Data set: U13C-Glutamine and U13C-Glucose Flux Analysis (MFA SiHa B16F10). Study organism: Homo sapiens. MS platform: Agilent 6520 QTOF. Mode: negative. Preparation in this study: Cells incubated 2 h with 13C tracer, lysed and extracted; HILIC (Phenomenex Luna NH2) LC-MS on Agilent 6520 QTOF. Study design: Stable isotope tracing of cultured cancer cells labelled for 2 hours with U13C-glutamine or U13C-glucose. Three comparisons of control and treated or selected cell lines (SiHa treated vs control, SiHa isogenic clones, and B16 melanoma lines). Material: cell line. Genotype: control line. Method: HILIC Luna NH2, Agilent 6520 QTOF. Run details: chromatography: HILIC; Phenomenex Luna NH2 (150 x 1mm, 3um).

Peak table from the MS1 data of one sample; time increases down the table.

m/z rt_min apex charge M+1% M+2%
674.861 12.35 1.5e3 - - -
419.111 12.35 1.4e3 - - -
678.885 12.35 1.1e3 - - -
468.938 12.38 1.7e3 - - -
490.918 12.38 1.1e3 - - -
396.974 12.38 1.1e3 - - -
550.941 12.40 2.3e3 - - -
734.876 12.40 2.2e3 - - -
956.974 12.40 1.7e3 - - -
359.099 12.40 1.2e3 - - -
464.905 12.40 1.0e3 - - -
662.899 12.40 1.0e3 - - -
622.904 12.43 2.0e3 - - -
165.040 12.43 1.6e3 - - -
626.907 12.43 1.3e3 - - -
143.107 12.43 1.2e3 - - -
698.819 12.43 1.1e3 - - -
580.894 12.43 1.0e3 - - -
705.987 12.45 3.4e3 - - -
880.019 12.45 2.1e3 - - -
628.885 12.45 2.0e3 - - -
120.038 12.45 1.7e3 - - -
704.889 12.45 1.5e3 - - -
691.969 12.45 1.2e3 - - -
1030.008 12.45 1.2e3 - - -
277.093 12.47 1.7e3 - - -
638.943 12.48 2.5e3 - - -
540.907 12.48 2.1e3 - - -
302.950 12.48 1.9e3 - - -
710.881 12.48 1.5e3 - - -
320.969 12.48 1.4e3 - - -
654.910 12.48 1.3e3 - - -
442.132 12.48 1.0e3 - - -
652.866 12.50 1.8e3 - - -
650.887 12.50 1.6e3 - - -
337.111 12.52 2.2e3 - - -
544.915 12.52 1.6e3 - - -
443.123 12.52 1.3e3 - - -
674.855 12.53 1.6e3 - - -
568.880 12.53 1.4e3 - - -
192.072 12.53 1.4e3 - - -
289.065 12.53 1.1e3 - - -
221.053 12.55 2.3e3 - - -
422.996 12.55 2.0e3 - - -
308.098 12.55 1.4e3 - - -
384.950 12.55 1.4e3 - - -
592.843 12.55 1.4e3 - - -
466.955 12.55 1.3e3 - - -
441.126 12.57 2.9e3 - - -
596.877 12.57 1.2e3 - - -
575.997 12.57 1.0e3 - - -
550.936 12.58 1.7e3 - - -
446.956 12.58 1.4e3 - - -
738.990 12.58 1.4e3 - - -
466.948 12.58 1.3e3 - - -
329.987 12.60 2.9e3 - - -
570.869 12.60 1.5e3 - - -
178.981 12.60 1.3e3 - - -
336.960 12.60 1.1e3 - - -
174.105 12.60 1.1e3 - - -
676.823 12.60 1.1e3 - - -
556.941 12.62 2.8e3 - - -
201.070 12.62 2.8e3 - - -
304.939 12.62 1.4e3 - - -
525.076 12.62 1.1e3 - - -
547.057 12.62 1.0e3 - - -
195.082 12.63 2.8e3 - - -
337.110 12.63 1.6e3 - - -
118.050 12.63 1.4e3 - - -
369.979 12.63 1.4e3 - - -
288.971 12.63 1.4e3 - - -
564.865 12.63 1.3e3 - - -
705.975 12.63 1.1e3 - - -
534.821 12.65 1.2e3 - - -
211.078 12.67 1.3e3 - - -
435.951 12.67 1.2e3 - - -
446.961 12.67 1.0e3 - - -
171.138 12.67 1.0e3 - - -
277.091 12.68 1.7e3 - - -
359.095 12.68 1.5e3 - - -
180.952 12.68 1.2e3 - - -
428.023 12.68 1.1e3 - - -
328.895 12.68 1.1e3 - - -
410.899 12.68 1.0e3 - - -
574.897 12.70 1.3e3 - - -
498.897 12.70 1.2e3 - - -
674.841 12.70 1.1e3 - - -
632.943 12.70 1.0e3 - - -
594.823 12.72 1.8e3 - - -
416.898 12.73 1.6e3 - - -
436.960 12.73 1.2e3 - - -
183.005 12.75 1.9e3 - - -
570.856 12.75 1.5e3 - - -
320.964 12.75 1.5e3 - - -
492.897 12.75 1.4e3 - - -
201.024 12.75 1.1e3 - - -
443.071 12.75 1.0e3 - - -
540.825 12.77 1.3e3 - - -
486.874 12.77 1.1e3 - - -
178.059 12.78 1.4e3 - - -
516.857 12.78 1.3e3 - - -
301.050 12.78 1.0e3 - - -
288.969 12.80 1.4e3 - - -
462.916 12.80 1.1e3 - - -
255.235 12.82 1.8e3 - - -
656.989 12.83 1.3e3 - - -
510.845 12.83 1.1e3 - - -
288.084 12.83 1.1e3 - - -
285.098 12.85 1.5e3 - - -
386.930 12.85 1.5e3 - - -
359.091 12.85 1.3e3 - - -
598.853 12.85 1.2e3 - - -
136.937 12.87 2.8e3 - - -
177.984 12.87 1.8e3 - - -
174.956 12.87 1.7e3 - - -
155.947 12.87 1.3e3 - - -
304.935 12.88 1.6e3 - - -
254.961 12.90 3.3e3 - - -
464.902 12.90 1.1e3 - - -
195.085 12.95 2.5e3 - - -
410.895 12.95 1.3e3 - - -
287.975 12.95 1.0e3 - - -
594.806 12.97 1.8e3 - - -
516.856 13.00 1.4e3 - - -
646.795 13.00 1.2e3 - - -
94.981 13.02 2.5e3 - - -
458.908 13.02 2.3e3 - - -
510.840 13.02 1.1e3 - - -
482.870 13.03 1.2e3 - - -
640.780 13.03 1.2e3 - - -
422.995 13.05 1.2e3 - - -
262.935 13.05 1.0e3 - - -
376.905 13.07 3.5e3 - - -
254.960 13.07 3.1e3 - - -
546.833 13.07 1.5e3 - - -
410.891 13.07 1.2e3 - - -
367.880 13.12 1.1e3 - - -
336.960 13.12 1.0e3 - - -
238.958 13.15 1.9e3 - - -
222.928 13.15 1.9e3 - - -
276.942 13.17 2.9e3 - - -
930.688 13.17 2.3e3 - - -
594.795 13.17 1.5e3 - - -
304.934 13.17 1.5e3 - - -
347.887 13.17 1.4e3 - - -
482.867 13.17 1.2e3 - - -
534.813 13.18 2.0e3 - - -
304.929 13.18 1.6e3 - - -
428.849 13.18 1.5e3 - - -
450.831 13.18 1.2e3 - - -
288.966 13.18 1.1e3 - - -
362.972 13.20 1.8e3 - - -
340.988 13.20 1.6e3 - - -
322.886 13.20 1.2e3 - - -
362.885 13.20 1.1e3 - - -
280.901 13.20 1.1e3 - - -
824.723 13.22 3.5e3 - - -
333.059 13.22 2.2e3 - - -
540.821 13.22 2.1e3 - - -
328.892 13.22 1.8e3 - - -
178.057 13.22 1.3e3 - - -
346.015 13.22 1.1e3 - - -
456.837 13.23 2.0e3 - - -
180.952 13.23 1.9e3 - - -
594.781 13.23 1.5e3 - - -
246.898 13.23 1.1e3 - - -
434.855 13.25 2.9e3 - - -
428.853 13.25 1.9e3 - - -
546.829 13.25 1.8e3 - - -
352.861 13.25 1.6e3 - - -
302.953 13.25 1.6e3 - - -
350.870 13.25 1.4e3 - - -
612.795 13.27 3.5e3 - - -
257.046 13.27 2.0e3 - - -
512.832 13.27 1.9e3 - - -
368.886 13.27 1.8e3 - - -
718.760 13.27 1.5e3 - - -
556.796 13.27 1.5e3 - - -
286.894 13.27 1.1e3 - - -
416.894 13.28 2.2e3 - - -
193.056 13.28 1.0e3 - - -
405.158 13.32 2.6e3 - - -
176.929 13.32 1.4e3 - - -
158.950 13.33 1.3e3 - - -
299.966 13.33 1.3e3 - - -
474.928 13.35 1.6e3 1 43 -
178.059 13.35 1.0e3 - - -
408.942 13.37 1.0e3 - - -
511.896 13.37 1.0e3 - - -
236.015 13.38 2.1e3 - - -
299.970 13.38 1.4e3 - - -
239.025 13.38 1.2e3 - - -
336.961 13.38 1.0e3 - - -
365.940 13.40 1.8e3 - - -
157.123 13.40 1.5e3 - - -
158.025 13.40 1.2e3 - - -
156.018 13.43 2.7e3 - - -
194.004 13.43 1.5e3 - - -
261.983 13.43 1.2e3 - - -
238.021 13.43 1.0e3 - - -
